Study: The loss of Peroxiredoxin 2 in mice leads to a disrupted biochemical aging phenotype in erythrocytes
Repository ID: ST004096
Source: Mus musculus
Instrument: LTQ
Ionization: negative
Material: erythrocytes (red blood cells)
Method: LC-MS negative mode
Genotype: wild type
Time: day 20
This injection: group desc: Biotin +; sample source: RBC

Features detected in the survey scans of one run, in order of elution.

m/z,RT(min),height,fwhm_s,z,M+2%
175.1,0.68,1.0e4,5,-,-
620.5,0.68,9.5e3,6,-,-
772.1,0.68,9.5e3,4,-,-
132.1,0.68,9.2e3,6,-,-
687.3,0.68,9.2e3,3,-,-
808.3,0.68,9.0e3,3,-,-
863.4,0.68,6.8e3,2,-,-
570.2,0.69,1.3e4,2,-,-
623.7,0.69,1.2e4,6,-,-
661.6,0.69,1.1e4,4,-,-
792.5,0.69,1.1e4,5,-,-
797.1,0.69,1.1e4,4,-,-
490.0,0.69,1.1e4,5,-,-
716.8,0.69,1.1e4,5,-,-
891.3,0.69,1.1e4,2,-,-
262.1,0.69,1.0e4,4,-,-
749.9,0.69,1.0e4,3,-,-
846.4,0.69,9.6e3,3,-,-
387.9,0.69,9.5e3,5,-,-
775.6,0.69,8.9e3,3,-,-
499.1,0.69,8.7e3,2,-,-
330.6,0.69,8.3e3,4,-,-
660.6,0.70,1.3e4,3,-,-
673.8,0.70,1.3e4,3,-,-
703.3,0.70,1.3e4,3,-,-
582.6,0.70,1.2e4,4,-,-
751.5,0.70,1.2e4,3,-,-
858.0,0.70,1.2e4,2,-,-
650.9,0.70,1.2e4,4,-,-
519.1,0.70,1.2e4,4,-,-
523.2,0.70,1.2e4,5,-,-
478.9,0.70,1.2e4,5,-,-
572.8,0.70,1.2e4,2,-,-
678.2,0.70,1.2e4,5,-,-
645.5,0.70,1.2e4,5,-,-
768.2,0.70,1.2e4,4,-,-
761.3,0.70,1.1e4,4,-,-
849.5,0.70,1.1e4,3,-,-
208.0,0.70,1.0e4,5,-,-
605.5,0.70,9.2e3,5,-,-
